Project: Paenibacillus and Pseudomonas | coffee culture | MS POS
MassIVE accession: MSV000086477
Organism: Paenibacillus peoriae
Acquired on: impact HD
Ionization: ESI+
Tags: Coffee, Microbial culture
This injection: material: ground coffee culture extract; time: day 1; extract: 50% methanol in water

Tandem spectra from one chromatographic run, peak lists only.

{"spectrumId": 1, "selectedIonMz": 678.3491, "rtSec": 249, "mz": [86.048,120.040,183.120,195.059,204.073,211.121,229.132,382.160,422.199,495.252,565.260,566.263,675.277,675.349,675.398,676.261,676.356,678.349], "intensity": [3,4,4,7,3,4,6,6,4,10,28,12,4,5,4,6,4,100]}

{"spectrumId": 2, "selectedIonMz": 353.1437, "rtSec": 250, "mz": [80.986,86.048,91.007,95.005,159.048,175.061,177.024,223.059,239.087,252.080,263.092,271.088,280.105,308.113,337.085,351.117,351.161,353.145], "intensity": [12,21,11,13,10,11,11,10,12,13,12,11,13,14,10,16,17,100]}

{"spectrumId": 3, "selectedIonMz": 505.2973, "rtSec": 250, "mz": [80.985,86.049,120.040,122.057,132.041,150.057,151.060,178.056,195.060,208.119,219.123,236.116,247.121,264.116,275.121,349.211,350.214,503.218], "intensity": [10,10,10,12,17,92,13,85,84,14,33,58,11,15,12,100,12,14]}

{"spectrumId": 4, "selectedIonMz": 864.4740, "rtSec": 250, "mz": [86.049,136.039,183.117,207.088,211.115,228.146,245.109,342.230,353.208,552.345,861.340,861.406,861.483,862.294,862.392,862.458,862.512,864.478], "intensity": [14,10,6,7,10,7,7,7,6,6,9,8,13,6,12,10,15,100]}

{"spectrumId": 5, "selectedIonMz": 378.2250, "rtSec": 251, "mz": [120.040,136.033,148.042,153.066,186.061,195.060,201.035,239.095,244.073,256.079,258.092,266.060,266.097,280.088,334.082,376.143,376.197,378.226], "intensity": [5,6,6,6,7,10,5,7,7,5,5,5,5,6,6,16,11,100]}

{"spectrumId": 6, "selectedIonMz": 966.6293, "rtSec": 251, "mz": [239.118,310.196,352.209,393.241,411.252,451.284,534.326,552.339,581.365,633.399,634.403,651.409,694.456,722.449,723.455,825.544,963.603,964.605], "intensity": [32,59,42,65,39,83,44,44,54,100,34,33,28,81,26,23,73,55]}

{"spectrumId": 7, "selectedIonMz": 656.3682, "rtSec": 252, "mz": [70.013,86.049,136.038,163.007,183.120,195.059,229.130,230.134,245.101,281.131,282.136,305.169,428.208,653.249,653.338,654.259,654.288,654.339], "intensity": [22,9,5,11,7,17,100,21,6,52,7,8,6,6,6,9,10,9]}

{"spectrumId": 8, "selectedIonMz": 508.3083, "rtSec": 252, "mz": [86.048,120.042,136.039,138.027,150.057,178.057,195.059,196.064,208.115,236.116,237.117,264.113,299.178,349.210,350.213,505.287,506.225,508.304], "intensity": [9,8,8,7,22,13,100,8,7,34,7,11,8,58,13,6,14,19]}

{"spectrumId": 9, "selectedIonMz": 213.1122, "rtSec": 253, "mz": [121.036,122.043,123.046,130.026,135.054,154.037,158.023,168.040,169.043,170.049,174.058,183.060,193.048,196.045,197.080,198.063,211.057,213.112], "intensity": [27,100,7,4,4,4,3,4,11,9,4,4,8,3,5,8,7,32]}

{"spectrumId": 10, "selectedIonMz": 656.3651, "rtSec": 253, "mz": [70.013,80.985,86.048,120.042,163.005,195.059,229.131,230.133,245.106,281.131,282.134,428.207,653.268,653.298,653.369,654.266,654.335,656.371], "intensity": [12,8,11,15,8,22,100,19,6,54,11,7,6,7,7,15,13,7]}

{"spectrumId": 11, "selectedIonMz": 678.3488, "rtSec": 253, "mz": [80.987,86.047,120.040,183.120,188.044,195.061,207.086,210.086,229.131,307.149,495.257,565.263,566.273,675.264,675.322,676.258,676.331,678.353], "intensity": [6,6,11,5,5,13,6,9,22,9,15,22,7,8,8,10,10,100]}

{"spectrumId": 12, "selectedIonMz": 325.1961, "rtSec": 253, "mz": [82.016,96.032,136.072,137.023,138.091,139.095,166.090,176.041,214.059,240.077,251.191,266.097,267.075,295.182,297.201,309.131,323.123,323.155], "intensity": [12,7,6,9,100,6,5,5,7,6,28,6,5,8,45,6,6,5]}

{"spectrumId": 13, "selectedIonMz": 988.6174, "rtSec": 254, "mz": [136.038,137.022,195.062,229.132,320.147,532.301,553.349,555.252,572.345,984.557,984.622,985.387,985.527,985.629,986.467,986.526,986.626,988.613], "intensity": [5,5,6,4,9,5,5,6,6,5,18,8,17,20,8,12,22,100]}

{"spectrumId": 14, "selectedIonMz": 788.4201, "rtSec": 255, "mz": [86.049,120.040,173.060,183.118,195.059,228.149,279.151,476.270,505.336,605.318,717.385,718.395,785.341,785.426,786.312,786.370,786.422,788.423], "intensity": [4,2,3,2,4,2,2,2,3,2,11,3,3,3,3,4,3,100]}

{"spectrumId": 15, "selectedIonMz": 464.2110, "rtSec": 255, "mz": [136.037,182.051,187.057,188.060,191.057,193.103,195.058,221.105,246.127,255.128,351.216,439.212,461.205,461.247,462.189,462.220,462.248,464.213], "intensity": [6,7,100,16,6,29,22,25,8,19,6,7,5,5,10,11,11,41]}

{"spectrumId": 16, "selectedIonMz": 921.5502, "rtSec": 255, "mz": [70.012,110.027,136.038,195.060,229.133,267.188,320.150,354.222,509.289,521.269,774.483,775.478,918.401,918.438,918.503,919.422,919.508,921.551], "intensity": [1,1,3,3,2,2,2,2,1,1,3,2,2,2,7,3,7,100]}

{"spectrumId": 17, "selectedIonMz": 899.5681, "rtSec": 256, "mz": [86.048,216.078,241.130,320.145,326.231,354.226,355.229,397.178,433.237,467.318,468.218,468.320,483.276,580.406,581.299,581.412,650.326,652.334], "intensity": [13,9,9,37,14,100,20,6,8,96,10,23,6,22,8,7,6,7]}

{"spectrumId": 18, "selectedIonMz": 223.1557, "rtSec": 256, "mz": [83.012,96.998,110.004,111.013,112.015,123.017,124.025,137.034,138.041,153.068,154.070,163.043,167.087,180.096,181.102,182.108,210.069,223.155], "intensity": [10,3,14,100,3,6,8,5,20,88,5,3,4,8,22,3,3,47]}

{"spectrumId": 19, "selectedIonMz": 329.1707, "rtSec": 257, "mz": [80.983,93.022,95.002,103.012,126.999,137.020,144.045,149.024,152.060,153.062,165.070,181.103,182.108,187.058,226.060,284.144,285.175,327.148], "intensity": [6,6,6,6,26,6,6,6,34,6,7,100,14,8,6,6,6,16]}

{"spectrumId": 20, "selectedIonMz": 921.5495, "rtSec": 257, "mz": [80.984,86.048,195.058,201.094,309.163,408.244,410.260,475.246,491.287,590.350,673.363,679.391,774.479,918.403,918.505,919.344,919.483,921.551], "intensity": [5,10,11,4,8,6,4,5,10,6,6,5,6,9,9,6,14,100]}

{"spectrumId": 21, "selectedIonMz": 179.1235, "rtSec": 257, "mz": [79.999,94.020,98.930,107.933,108.023,111.012,116.945,121.035,122.044,123.052,124.056,135.054,137.037,137.070,147.033,148.039,149.046,179.122], "intensity": [13,23,31,12,10,20,20,47,80,100,12,40,20,29,14,12,26,45]}

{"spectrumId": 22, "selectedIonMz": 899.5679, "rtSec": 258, "mz": [86.048,136.039,155.049,216.077,320.144,327.215,354.226,355.225,433.237,467.317,468.319,580.404,581.406,896.350,896.421,896.487,897.443,897.504], "intensity": [30,11,10,10,34,8,85,19,11,100,18,26,10,8,14,10,14,9]}

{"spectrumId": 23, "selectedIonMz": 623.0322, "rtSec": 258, "mz": [195.059,251.154,281.130,289.925,331.941,351.947,373.954,393.960,395.954,413.971,415.963,455.983,475.988,477.983,540.004,541.006,558.015,623.032], "intensity": [8,5,4,6,8,7,4,17,4,12,9,13,22,29,82,9,30,100]}

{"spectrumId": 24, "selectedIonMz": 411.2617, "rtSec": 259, "mz": [80.987,96.000,107.999,137.025,191.042,195.057,215.089,254.098,271.120,281.120,295.129,296.106,349.158,366.231,394.193,409.157,409.223,411.262], "intensity": [8,8,5,6,8,16,7,9,6,8,5,5,6,10,6,13,6,100]}

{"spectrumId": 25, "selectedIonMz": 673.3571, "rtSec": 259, "mz": [86.048,120.044,154.050,195.060,295.145,301.138,329.135,333.157,335.201,337.086,360.150,365.125,371.155,442.221,670.261,670.322,671.335,673.357], "intensity": [8,7,5,15,7,5,6,5,7,4,4,5,15,8,5,16,10,100]}

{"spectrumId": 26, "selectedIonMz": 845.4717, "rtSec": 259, "mz": [86.048,120.042,159.060,163.008,195.060,196.061,211.117,335.203,396.232,412.245,483.278,535.173,842.326,842.364,842.443,843.409,843.476,845.482], "intensity": [12,6,4,5,100,16,5,5,4,5,4,5,5,6,8,9,7,60]}

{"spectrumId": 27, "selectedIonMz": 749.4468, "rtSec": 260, "mz": [195.058,235.120,437.265,523.269,524.272,538.317,590.352,591.357,592.331,618.349,636.359,637.362,638.362,705.421,706.419,731.440,732.438,749.447], "intensity": [1,1,1,2,1,1,2,1,1,1,16,5,1,2,1,1,1,100]}

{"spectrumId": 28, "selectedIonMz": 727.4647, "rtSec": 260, "mz": [72.029,157.100,185.100,245.163,285.163,295.148,313.160,314.164,366.227,384.239,394.224,395.227,412.236,413.239,483.277,484.280,485.284,596.365], "intensity": [11,10,10,8,4,23,52,8,6,12,62,13,100,24,79,24,5,6]}

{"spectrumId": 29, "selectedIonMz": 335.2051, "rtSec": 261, "mz": [105.026,146.022,174.021,195.056,196.060,219.096,223.084,245.110,262.067,268.076,278.091,291.101,292.112,318.129,333.102,333.148,333.186,335.205], "intensity": [16,9,9,14,12,14,9,12,9,13,13,9,11,10,9,14,14,100]}

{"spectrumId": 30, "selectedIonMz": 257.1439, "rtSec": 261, "mz": [79.004,96.994,98.930,103.011,105.026,106.029,109.033,123.016,124.023,125.030,137.034,138.037,153.068,154.072,173.075,187.057,228.102,257.143], "intensity": [8,13,14,6,98,6,9,18,46,6,45,9,100,9,8,6,20,63]}

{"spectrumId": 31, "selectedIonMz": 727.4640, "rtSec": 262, "mz": [72.029,86.049,157.100,185.098,195.059,245.164,295.148,313.160,314.162,384.237,394.223,395.228,412.236,413.239,416.206,483.277,484.278,596.367], "intensity": [11,10,13,12,5,12,23,53,9,8,70,17,100,25,6,81,23,6]}

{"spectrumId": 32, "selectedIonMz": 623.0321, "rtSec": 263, "mz": [86.048,173.060,195.058,331.936,339.212,351.949,353.940,393.959,413.967,415.963,455.982,457.976,475.989,477.985,540.003,541.005,558.016,623.033], "intensity": [10,19,9,8,4,5,4,11,9,10,9,5,18,31,79,10,28,100]}

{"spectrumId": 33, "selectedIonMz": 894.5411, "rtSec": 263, "mz": [86.048,195.059,320.145,327.213,354.226,398.234,440.304,441.305,467.314,580.410,747.466,748.474,891.381,891.439,891.508,892.422,892.534,894.539], "intensity": [1,2,2,1,1,1,1,1,2,1,4,2,1,1,1,1,2,100]}

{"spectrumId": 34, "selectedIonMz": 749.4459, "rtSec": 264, "mz": [136.037,195.058,235.117,398.232,399.235,523.268,590.351,592.341,636.360,637.360,638.362,640.341,705.412,731.443,746.369,746.472,747.430,749.447], "intensity": [1,2,1,3,1,1,2,1,12,4,2,1,1,1,1,2,1,100]}

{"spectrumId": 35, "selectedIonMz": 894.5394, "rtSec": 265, "mz": [86.048,120.040,183.121,195.058,320.143,327.211,354.221,398.234,467.315,510.254,575.342,747.465,748.465,891.376,891.500,892.399,892.514,894.540], "intensity": [2,1,1,2,2,1,2,1,2,1,1,6,1,2,3,2,3,100]}

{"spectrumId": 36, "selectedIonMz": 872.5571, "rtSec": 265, "mz": [86.048,155.048,214.118,227.153,319.162,320.144,321.151,327.213,328.216,433.237,440.304,441.309,553.394,554.396,869.377,870.377,870.476,870.512], "intensity": [14,6,10,4,7,50,8,100,18,9,85,20,21,8,4,4,5,4]}

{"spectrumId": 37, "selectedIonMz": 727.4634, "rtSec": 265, "mz": [72.029,86.049,136.038,157.099,185.098,195.059,245.165,295.149,313.159,384.240,394.222,395.227,398.232,412.234,413.240,416.208,483.277,484.280], "intensity": [16,8,8,9,12,13,12,20,51,12,62,12,9,100,26,11,72,29]}

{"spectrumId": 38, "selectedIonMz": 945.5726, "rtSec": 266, "mz": [195.060,320.148,327.209,393.239,492.292,534.326,590.359,591.353,633.398,680.409,832.488,833.488,834.500,901.541,942.532,943.486,943.570,945.572], "intensity": [1,1,1,1,1,1,1,1,1,1,3,1,1,1,1,1,1,100]}

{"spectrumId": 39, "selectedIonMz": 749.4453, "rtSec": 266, "mz": [70.012,195.059,211.116,235.118,336.179,523.268,574.364,618.349,636.359,637.365,705.418,745.453,746.309,746.335,746.455,747.337,747.456,749.446], "intensity": [2,5,2,2,2,3,1,2,15,3,3,14,1,2,100,2,26,99]}

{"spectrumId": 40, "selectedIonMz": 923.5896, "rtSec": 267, "mz": [196.068,281.169,309.165,380.244,408.241,409.245,491.282,492.285,509.292,510.298,590.354,591.356,608.366,609.367,679.406,680.408,792.495,921.553], "intensity": [16,18,65,12,58,14,95,22,56,16,100,35,43,14,89,29,16,11]}

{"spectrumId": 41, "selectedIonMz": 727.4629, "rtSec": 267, "mz": [86.048,173.061,195.058,286.159,295.149,297.200,298.202,313.160,325.197,326.200,394.224,395.226,412.235,413.241,438.290,439.292,440.292,483.273], "intensity": [61,52,13,11,21,13,12,42,100,72,44,13,71,15,53,73,15,54]}

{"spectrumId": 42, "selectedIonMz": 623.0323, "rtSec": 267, "mz": [195.060,287.931,289.924,291.919,331.940,351.947,373.955,393.960,413.969,415.964,455.979,457.979,475.987,477.981,540.003,541.004,558.015,623.033], "intensity": [10,4,5,4,7,4,4,14,11,13,14,4,18,33,88,10,27,100]}

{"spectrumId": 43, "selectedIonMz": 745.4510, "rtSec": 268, "mz": [86.048,195.061,394.220,412.239,421.227,479.233,483.277,534.331,545.363,636.355,688.432,689.438,707.328,742.338,742.413,743.370,743.424,745.452], "intensity": [1,2,1,1,1,1,1,1,2,2,2,1,1,1,1,1,1,100]}

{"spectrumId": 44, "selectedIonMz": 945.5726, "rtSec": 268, "mz": [195.060,309.166,320.147,393.241,440.303,534.321,591.356,633.402,673.360,679.409,680.415,814.476,832.485,833.491,901.544,942.522,943.470,945.573], "intensity": [1,1,1,1,1,1,1,1,1,1,1,1,3,1,1,1,1,100]}

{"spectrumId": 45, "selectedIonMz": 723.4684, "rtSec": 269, "mz": [86.048,173.060,195.060,249.138,286.158,297.199,298.202,325.197,326.200,327.204,338.252,394.223,412.235,438.289,439.291,483.272,551.378,552.381], "intensity": [41,40,9,5,9,14,5,100,20,5,5,8,10,65,18,11,7,6]}

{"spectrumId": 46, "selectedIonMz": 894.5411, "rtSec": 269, "mz": [86.050,239.153,320.146,327.215,352.245,353.250,440.300,441.306,465.337,483.284,578.422,747.468,748.463,891.465,891.512,892.515,894.539], "intensity": [1,1,1,1,2,1,1,1,2,1,1,5,2,1,1,1,100]}

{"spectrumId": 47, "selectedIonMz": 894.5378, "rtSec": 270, "mz": [86.049,120.041,136.037,195.059,229.131,239.152,320.143,327.212,352.245,440.302,441.308,465.337,578.422,747.469,748.472,891.550,892.525,894.540], "intensity": [1,1,1,1,1,1,1,2,2,1,2,2,1,7,3,1,3,100]}

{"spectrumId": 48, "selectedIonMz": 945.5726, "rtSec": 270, "mz": [195.058,327.214,437.193,439.244,440.301,492.282,517.332,534.324,591.365,602.431,630.337,630.431,680.395,814.470,832.485,833.499,941.549,945.573], "intensity": [1,1,1,1,1,1,1,1,1,1,1,1,1,1,4,2,1,100]}

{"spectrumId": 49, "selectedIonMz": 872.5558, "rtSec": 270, "mz": [86.048,155.047,214.118,320.145,321.151,327.213,328.216,329.218,337.222,433.234,437.186,438.288,440.304,441.310,553.394,554.400,869.503,870.497], "intensity": [11,7,4,43,7,100,17,3,4,7,5,5,69,17,15,3,3,4]}

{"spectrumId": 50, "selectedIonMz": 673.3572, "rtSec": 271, "mz": [86.048,195.060,243.148,269.082,281.132,337.221,338.230,356.145,359.203,360.203,362.127,371.156,571.283,670.385,671.281,671.340,671.379,673.357], "intensity": [1,4,3,2,2,15,2,1,9,1,2,4,1,2,2,2,2,100]}

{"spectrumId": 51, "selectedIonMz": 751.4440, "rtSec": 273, "mz": [86.046,120.040,195.060,337.221,351.212,359.212,420.240,437.185,438.189,438.260,439.196,441.175,748.412,748.460,749.325,749.370,749.443,751.442], "intensity": [3,4,6,16,2,2,3,100,26,2,4,2,4,3,3,3,18,2]}

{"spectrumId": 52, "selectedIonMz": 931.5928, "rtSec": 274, "mz": [86.050,182.089,320.147,377.173,392.241,438.295,505.334,577.377,619.289,772.497,818.502,819.504,927.569,928.461,928.564,929.457,929.575,931.592], "intensity": [1,1,1,1,1,1,1,1,1,1,2,2,1,1,1,1,4,100]}

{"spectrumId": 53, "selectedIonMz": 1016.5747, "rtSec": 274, "mz": [195.060,309.166,320.147,406.225,408.235,484.282,491.282,509.300,590.356,679.406,701.368,945.535,1012.618,1013.571,1013.609,1014.551,1014.619,1016.577], "intensity": [2,2,2,1,1,2,3,2,4,2,2,2,3,2,2,2,3,100]}

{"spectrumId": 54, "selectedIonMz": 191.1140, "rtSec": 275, "mz": [79.004,83.012,91.008,105.027,108.996,110.029,115.014,119.047,121.025,123.002,129.030,138.029,143.047,146.029,147.032,148.059,161.062,191.114], "intensity": [4,21,6,6,5,27,5,5,4,30,5,100,8,7,13,4,12,5]}

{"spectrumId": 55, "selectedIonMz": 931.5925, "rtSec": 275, "mz": [295.185,320.145,325.197,424.309,438.292,576.379,577.381,666.428,772.498,800.494,818.507,819.506,820.522,913.584,927.560,928.559,929.571,931.593], "intensity": [1,1,1,1,1,1,1,1,1,1,3,1,1,1,1,1,2,100]}

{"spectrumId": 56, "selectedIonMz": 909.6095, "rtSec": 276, "mz": [182.087,272.142,295.184,296.186,366.262,394.261,395.264,477.301,478.304,495.313,496.315,576.376,577.379,594.384,595.383,665.427,666.428,778.516], "intensity": [54,9,72,15,9,69,17,81,22,51,12,100,34,35,12,73,35,18]}

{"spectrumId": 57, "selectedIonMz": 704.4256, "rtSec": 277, "mz": [72.030,86.047,136.039,157.100,185.097,195.060,245.162,295.148,337.219,338.223,361.193,389.197,390.200,394.223,460.237,465.264,702.356,702.407], "intensity": [8,8,53,8,11,20,9,60,8,6,6,36,11,100,21,33,11,9]}

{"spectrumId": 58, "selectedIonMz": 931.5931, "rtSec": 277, "mz": [86.048,155.047,302.133,325.197,326.200,377.171,378.174,438.288,439.292,551.376,552.382,577.373,666.426,818.505,819.504,928.562,929.577,931.593], "intensity": [2,1,1,6,2,7,4,4,3,1,1,1,1,3,1,1,1,100]}

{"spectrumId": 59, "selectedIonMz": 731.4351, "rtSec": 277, "mz": [195.062,337.220,407.221,437.263,438.269,459.254,505.259,506.268,520.308,572.338,573.345,600.336,618.348,619.352,620.351,729.354,729.409,731.436], "intensity": [1,2,1,2,1,1,4,1,1,3,1,1,20,5,1,1,1,100]}

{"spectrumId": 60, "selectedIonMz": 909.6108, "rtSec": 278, "mz": [182.087,295.184,296.189,366.264,371.218,394.260,395.263,477.302,478.306,495.313,496.316,576.375,577.378,594.385,595.388,665.425,666.428,778.513], "intensity": [52,92,12,10,8,70,14,78,23,51,13,100,35,34,11,81,32,13]}

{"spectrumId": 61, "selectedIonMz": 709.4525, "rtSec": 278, "mz": [72.029,86.050,155.086,157.100,171.080,183.082,185.098,195.058,254.129,295.147,296.149,337.222,366.224,394.223,395.227,465.266,466.267,707.305], "intensity": [16,5,5,11,7,11,8,8,6,76,12,8,6,100,23,47,9,5]}

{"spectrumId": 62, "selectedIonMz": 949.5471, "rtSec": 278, "mz": [293.169,320.144,325.194,377.167,403.257,406.261,407.260,433.234,516.348,519.349,520.350,632.433,903.527,904.540,909.548,946.566,947.567,949.546], "intensity": [1,3,1,2,2,4,1,1,1,4,1,2,2,1,2,2,5,100]}

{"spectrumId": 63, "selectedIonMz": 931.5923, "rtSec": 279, "mz": [86.048,155.047,223.083,302.133,325.197,326.201,377.171,378.174,379.175,438.288,439.292,490.262,551.378,552.380,818.508,819.509,928.559,931.592], "intensity": [3,3,1,2,8,3,13,6,1,8,5,1,2,2,3,2,2,100]}

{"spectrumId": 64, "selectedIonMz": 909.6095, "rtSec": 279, "mz": [182.087,272.140,295.184,296.187,366.265,394.260,395.262,477.301,478.306,495.313,496.317,576.374,577.377,594.384,595.392,665.425,666.429,778.511], "intensity": [56,9,78,15,12,75,16,87,22,54,9,100,30,38,14,78,27,13]}

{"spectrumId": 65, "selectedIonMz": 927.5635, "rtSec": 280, "mz": [86.048,155.048,223.082,295.185,302.133,325.197,326.200,377.171,378.174,394.259,438.289,439.292,477.303,490.262,551.379,576.376,665.428,927.559], "intensity": [12,8,7,8,8,44,8,100,17,7,60,14,7,7,19,11,10,15]}

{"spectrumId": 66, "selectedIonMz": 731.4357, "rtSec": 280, "mz": [86.049,195.059,313.145,337.257,389.247,434.250,437.261,505.261,572.336,618.350,619.351,728.323,728.420,728.467,729.276,729.330,729.372,731.436], "intensity": [4,5,2,2,1,1,1,3,4,22,5,3,2,2,2,2,3,100]}

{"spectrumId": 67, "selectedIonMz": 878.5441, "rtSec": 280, "mz": [86.048,311.217,312.220,320.142,425.312,731.472,732.476,875.492,876.454,876.529,878.545], "intensity": [1,1,1,1,1,6,2,1,1,1,100]}

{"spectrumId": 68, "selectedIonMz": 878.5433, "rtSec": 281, "mz": [86.048,195.057,295.183,311.218,312.224,320.150,321.147,424.311,425.310,455.223,731.473,732.478,733.483,875.467,876.514,878.545], "intensity": [1,1,1,1,1,1,1,1,1,1,9,4,1,1,2,100]}

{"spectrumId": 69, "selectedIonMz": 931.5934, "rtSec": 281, "mz": [86.048,155.048,297.200,302.134,320.143,325.198,326.201,377.172,378.173,438.289,439.290,551.373,552.379,818.503,927.564,928.562,929.562,931.593], "intensity": [2,1,1,1,1,6,2,9,6,7,4,1,1,3,5,9,3,100]}

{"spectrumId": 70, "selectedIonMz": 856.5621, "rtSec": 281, "mz": [86.049,155.047,195.059,198.121,199.151,227.151,311.216,312.221,313.226,320.145,321.146,340.250,396.308,424.309,425.311,433.238,537.397,538.397], "intensity": [15,6,3,7,3,6,100,16,2,46,6,2,3,74,21,8,16,6]}

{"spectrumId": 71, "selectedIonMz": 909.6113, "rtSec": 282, "mz": [182.089,295.183,366.264,394.259,395.262,438.290,477.301,478.305,491.279,495.314,496.310,576.372,577.379,594.391,595.387,665.427,666.429,778.511], "intensity": [45,85,17,71,19,13,96,28,13,63,15,100,32,30,17,74,31,14]}

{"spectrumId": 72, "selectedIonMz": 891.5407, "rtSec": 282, "mz": [86.048,182.088,195.059,235.122,295.185,320.147,325.198,394.259,438.288,461.305,463.322,477.305,576.372,647.414,745.449,888.482,889.510,891.541], "intensity": [7,11,5,4,7,10,7,6,5,12,4,7,7,6,4,5,4,100]}

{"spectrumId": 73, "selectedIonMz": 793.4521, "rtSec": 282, "mz": [86.048,195.058,320.144,321.149,337.260,338.267,342.128,378.228,437.190,446.290,477.305,568.312,628.369,646.379,647.383,648.384,791.475,793.453], "intensity": [1,1,2,1,4,1,1,1,1,1,1,1,1,17,7,1,3,100]}

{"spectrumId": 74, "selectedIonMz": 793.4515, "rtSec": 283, "mz": [86.046,154.976,195.061,275.156,320.147,337.259,338.263,342.128,378.229,459.286,568.309,646.381,647.385,648.379,791.322,791.408,791.474,793.452], "intensity": [1,1,1,1,1,8,2,1,1,1,1,17,8,2,1,1,4,100]}
